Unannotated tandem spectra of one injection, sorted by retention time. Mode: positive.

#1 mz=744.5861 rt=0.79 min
{"msms": {"184.079": 100, "732.583": 95, "744.587": 35}}

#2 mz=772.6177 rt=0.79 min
{"msms": {"184.079": 82, "758.600": 100, "772.618": 38}}

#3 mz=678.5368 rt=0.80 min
{"msms": {"184.081": 100, "678.539": 30}}

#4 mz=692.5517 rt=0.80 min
{"msms": {"184.081": 100, "678.535": 17, "692.555": 29}}

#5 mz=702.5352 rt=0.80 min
{"msms": {"184.079": 100, "692.551": 25, "702.536": 27}}

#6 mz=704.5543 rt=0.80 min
{"msms": {"184.081": 100, "704.552": 44}}

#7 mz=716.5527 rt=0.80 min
{"msms": {"184.081": 100, "575.529": 26, "704.552": 85}}

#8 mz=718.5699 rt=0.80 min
{"msms": {"184.079": 100, "718.569": 48}}

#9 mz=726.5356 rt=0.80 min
{"msms": {"146.984": 5, "184.081": 69, "543.457": 6, "667.456": 19, "718.569": 100, "726.532": 66}}

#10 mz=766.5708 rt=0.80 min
{"msms": {"184.079": 6, "339.299": 4, "625.546": 100, "752.554": 4, "766.571": 8}}

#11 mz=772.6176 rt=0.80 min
{"msms": {"184.081": 89, "625.542": 18, "772.618": 100}}

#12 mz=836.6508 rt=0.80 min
{"msms": {"184.079": 47, "772.626": 14, "836.653": 100}}

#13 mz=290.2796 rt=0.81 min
{"msms": {"43.053": 4, "56.050": 8, "57.067": 8, "58.068": 8, "60.049": 8, "68.050": 4, "70.063": 8, "71.087": 4, "74.064": 8, "88.078": 36, "102.095": 8, "102.961": 4, "104.068": 4, "108.980": 4, "118.089": 8, "122.081": 8, "157.066": 4, "158.889": 4, "184.217": 4, "228.244": 77, "242.257": 74, "290.282": 100}}

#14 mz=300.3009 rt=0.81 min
{"msms": {"43.054": 13, "55.056": 33, "56.049": 55, "57.073": 23, "60.048": 13, "67.055": 22, "68.049": 13, "69.071": 48, "71.086": 22, "79.055": 26, "81.072": 54, "82.068": 13, "83.087": 36, "93.072": 38, "95.088": 23, "96.085": 13, "97.105": 20, "109.105": 16, "110.097": 13, "252.277": 47, "264.285": 46, "282.290": 100}}

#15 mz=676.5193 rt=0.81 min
{"msms": {"184.079": 100, "676.523": 21}}

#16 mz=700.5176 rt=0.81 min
{"msms": {"86.099": 5, "146.984": 31, "184.083": 34, "311.269": 4, "427.394": 3, "495.465": 5, "517.442": 23, "549.515": 14, "559.490": 4, "641.449": 27, "690.522": 11, "700.514": 100}}

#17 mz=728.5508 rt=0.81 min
{"msms": {"184.081": 92, "545.477": 5, "669.469": 12, "700.518": 8, "728.557": 100}}

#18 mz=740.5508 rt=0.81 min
{"msms": {"184.083": 8, "313.288": 7, "599.527": 100, "728.549": 10, "740.551": 19}}

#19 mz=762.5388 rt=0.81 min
{"msms": {"184.079": 100, "185.080": 19, "186.085": 10, "599.530": 10, "621.510": 24}}

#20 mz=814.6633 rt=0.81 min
{"msms": {"184.079": 100, "770.600": 38, "814.661": 87}}

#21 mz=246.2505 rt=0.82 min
{"msms": {"41.041": 17, "43.056": 17, "47.021": 17, "54.001": 17, "57.073": 40, "58.998": 17, "69.074": 20, "70.070": 60, "72.088": 20, "74.051": 20, "83.090": 20, "85.103": 20, "88.077": 100, "102.100": 20, "106.089": 60, "121.097": 20, "143.007": 17, "145.047": 17, "170.879": 20, "202.237": 20, "214.839": 20, "228.244": 80}}

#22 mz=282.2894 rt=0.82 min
{"msms": {"43.056": 20, "53.039": 40, "55.057": 40, "56.050": 80, "57.071": 20, "67.058": 40, "68.050": 40, "69.075": 80, "70.065": 20, "71.081": 20, "81.074": 40, "82.066": 20, "83.053": 40, "85.070": 20, "95.085": 40, "107.084": 40, "109.108": 40, "134.097": 40, "246.257": 40, "252.286": 40, "264.273": 40, "282.290": 100}}

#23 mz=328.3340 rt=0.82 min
{"msms": {"41.035": 20, "55.054": 20, "56.049": 20, "57.072": 20, "67.037": 20, "69.070": 40, "73.032": 20, "81.072": 40, "83.090": 20, "97.103": 20, "98.985": 20, "114.092": 40, "138.063": 20, "139.079": 20, "184.217": 20, "208.144": 20, "217.859": 40, "236.143": 40, "264.273": 20, "280.305": 40, "292.314": 40, "310.325": 100}}

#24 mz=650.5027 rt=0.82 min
{"msms": {"184.081": 100, "650.507": 22}}

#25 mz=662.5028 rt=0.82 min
{"msms": {"44.050": 10, "175.139": 7, "184.079": 62, "237.233": 7, "521.478": 100, "650.507": 17}}

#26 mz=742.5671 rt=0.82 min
{"msms": {"184.081": 59, "600.535": 8, "601.541": 100, "683.435": 5}}

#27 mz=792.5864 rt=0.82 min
{"msms": {"184.077": 46, "601.538": 10, "651.554": 100, "742.575": 4, "792.590": 35}}

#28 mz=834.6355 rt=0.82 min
{"msms": {"184.079": 55, "834.638": 100}}

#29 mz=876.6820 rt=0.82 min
{"msms": {"184.081": 25, "834.638": 100}}

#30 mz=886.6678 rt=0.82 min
{"msms": {"90.935": 3, "104.108": 3, "106.002": 3, "130.917": 3, "148.172": 3, "184.079": 20, "185.078": 6, "256.245": 3, "262.069": 3, "264.715": 3, "275.155": 6, "290.208": 3, "336.241": 3, "358.036": 3, "446.387": 3, "502.683": 3, "513.836": 3, "522.422": 3, "602.503": 6, "868.631": 6, "876.677": 8, "886.659": 100}}

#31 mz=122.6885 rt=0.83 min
{"msms": {"53.042": 10, "78.037": 35, "80.053": 100}}

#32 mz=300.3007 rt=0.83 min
{"msms": {"53.041": 10, "56.050": 5, "67.055": 7, "69.070": 7, "78.037": 32, "80.051": 100, "81.072": 8, "83.089": 6, "96.047": 6, "97.102": 4, "123.060": 24, "252.277": 11, "264.278": 7, "282.288": 16}}

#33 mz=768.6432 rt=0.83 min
{"msms": {"184.080": 58, "625.543": 5, "626.559": 5, "627.555": 100}}

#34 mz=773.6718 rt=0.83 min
{"msms": {"184.081": 100, "185.082": 14, "627.559": 13, "768.581": 12}}

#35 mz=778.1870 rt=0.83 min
{"msms": {"184.080": 100, "637.533": 6, "773.619": 27}}

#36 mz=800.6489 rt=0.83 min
{"msms": {"184.080": 100, "796.628": 59, "800.647": 95}}

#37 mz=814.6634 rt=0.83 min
{"msms": {"184.078": 73, "186.083": 4, "673.544": 4, "800.659": 11, "814.666": 100}}

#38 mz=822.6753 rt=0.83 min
{"msms": {"184.078": 100, "185.084": 6, "681.604": 11, "804.593": 6, "814.666": 38}}

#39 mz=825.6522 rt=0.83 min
{"msms": {"84.910": 4, "86.096": 4, "184.078": 71, "185.086": 4, "186.068": 4, "194.989": 4, "212.092": 4, "251.077": 4, "308.049": 4, "465.317": 4, "487.065": 4, "666.495": 4, "667.849": 4, "680.577": 4, "681.563": 8, "684.608": 4, "704.575": 4, "745.585": 4, "766.533": 12, "807.597": 12, "822.631": 100, "825.653": 59}}

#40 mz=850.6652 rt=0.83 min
{"msms": {"122.949": 3, "184.080": 53, "185.082": 3, "189.794": 3, "433.342": 3, "545.911": 3, "600.446": 3, "646.428": 3, "674.435": 3, "704.523": 3, "709.613": 3, "733.596": 3, "745.750": 3, "768.484": 3, "807.633": 3, "815.564": 3, "817.581": 5, "825.641": 12, "832.508": 3, "832.618": 5, "833.445": 3, "850.663": 100}}

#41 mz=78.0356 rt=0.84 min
{"msms": {"41.042": 43, "41.989": 43, "44.032": 43, "44.895": 50, "45.005": 43, "47.254": 50, "50.012": 43, "51.014": 50, "52.018": 100, "53.964": 43, "56.000": 43, "59.613": 43, "59.730": 43, "60.583": 43, "60.948": 43, "61.693": 43, "62.906": 43, "63.044": 43, "63.445": 43, "64.202": 43, "64.825": 43, "69.963": 50}}

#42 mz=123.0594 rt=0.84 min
{"msms": {"53.040": 12, "78.036": 40, "80.051": 100, "123.060": 14}}

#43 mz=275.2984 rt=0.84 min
{"msms": {"53.041": 8, "78.036": 45, "80.051": 100, "123.056": 14}}

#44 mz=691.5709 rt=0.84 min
{"msms": {"184.080": 100, "185.078": 9, "257.279": 6, "275.295": 6, "548.505": 6, "549.513": 6, "550.511": 76, "691.565": 27}}

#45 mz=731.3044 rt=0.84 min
{"msms": {"184.080": 100, "185.084": 9}}

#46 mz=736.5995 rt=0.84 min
{"msms": {"184.080": 68, "185.080": 9, "595.501": 19, "731.576": 100, "736.602": 9}}

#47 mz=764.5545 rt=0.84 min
{"msms": {"623.530": 100, "764.558": 4}}

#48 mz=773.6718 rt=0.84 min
{"msms": {"184.078": 100, "185.082": 14, "623.527": 56}}

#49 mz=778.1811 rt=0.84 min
{"msms": {"184.080": 100, "637.551": 5, "773.623": 28}}

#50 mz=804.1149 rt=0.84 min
{"msms": {"184.078": 100, "778.568": 25}}

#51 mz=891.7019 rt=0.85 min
{"msms": {"184.081": 61, "621.511": 4, "745.505": 11, "804.593": 100, "891.701": 44}}

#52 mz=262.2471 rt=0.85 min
{"msms": {"41.041": 20, "44.051": 20, "47.042": 20, "70.064": 80, "88.081": 40, "102.096": 40, "129.845": 20, "139.957": 20, "164.075": 17, "167.897": 17, "168.112": 17, "170.901": 17, "172.985": 17, "174.194": 17, "178.979": 17, "182.806": 17, "185.025": 17, "186.127": 17, "190.973": 17, "200.218": 100, "204.008": 20, "244.237": 20}}

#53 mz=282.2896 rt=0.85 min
{"msms": {"43.017": 25, "55.056": 50, "56.050": 100, "57.068": 50, "58.029": 25, "67.056": 75, "69.070": 50, "71.088": 25, "72.045": 25, "73.028": 25, "79.056": 50, "81.073": 25, "83.089": 50, "93.069": 50, "94.072": 50, "95.091": 50, "96.077": 50, "97.109": 50, "107.086": 75, "200.204": 50, "252.277": 50, "264.274": 50}}

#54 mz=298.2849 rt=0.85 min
{"msms": {"55.939": 14, "56.052": 14, "59.047": 14, "60.041": 14, "67.054": 29, "69.070": 29, "74.099": 14, "79.054": 29, "81.072": 43, "83.091": 14, "84.088": 14, "87.047": 14, "93.070": 43, "95.085": 29, "96.081": 14, "97.110": 14, "109.101": 29, "121.072": 14, "135.116": 14, "250.256": 29, "262.265": 29, "280.268": 100}}

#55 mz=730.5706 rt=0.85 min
{"msms": {"184.080": 100, "730.569": 64}}

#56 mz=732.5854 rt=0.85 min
{"msms": {"184.080": 100, "732.584": 83}}

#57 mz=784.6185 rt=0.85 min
{"msms": {"184.080": 79, "782.604": 26, "784.623": 100}}

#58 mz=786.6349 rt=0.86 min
{"msms": {"184.081": 70, "784.619": 8, "786.632": 100}}

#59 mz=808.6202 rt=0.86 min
{"msms": {"184.080": 55, "786.635": 18, "808.620": 100}}

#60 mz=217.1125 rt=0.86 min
{"msms": {"40.991": 43, "55.063": 50, "76.905": 43, "77.912": 43, "83.049": 100, "85.888": 50, "94.977": 50, "101.052": 50, "111.048": 100, "113.058": 50, "130.069": 100, "131.827": 43, "132.962": 43, "134.062": 43, "137.843": 43, "138.032": 43, "140.816": 43, "155.070": 50, "167.077": 50, "173.094": 50, "200.065": 50, "217.113": 100}}

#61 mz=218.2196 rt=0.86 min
{"msms": {"41.040": 27, "42.032": 9, "43.054": 27, "44.050": 18, "57.072": 27, "58.064": 9, "62.060": 18, "70.066": 100, "71.086": 18, "88.077": 68, "95.096": 9, "101.062": 9, "102.095": 18, "106.089": 36, "111.043": 9, "139.182": 8, "140.876": 8, "142.942": 8, "144.087": 18, "145.081": 9, "200.210": 48, "218.218": 86}}

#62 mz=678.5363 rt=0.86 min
{"msms": {"184.080": 100, "678.536": 32}}

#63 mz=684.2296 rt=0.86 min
{"msms": {"184.081": 91, "429.110": 12, "678.540": 100}}

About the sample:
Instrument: ABI Sciex 6600 TripleTOF
Run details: run type: pooled QC; material: Breast cancer cells; treatment: quality control; chromatography: Reversed phase; ACQUITY UPLC BEH Amide (100 x 2.1mm,1.7um); sample source: MCF-7 cell
Data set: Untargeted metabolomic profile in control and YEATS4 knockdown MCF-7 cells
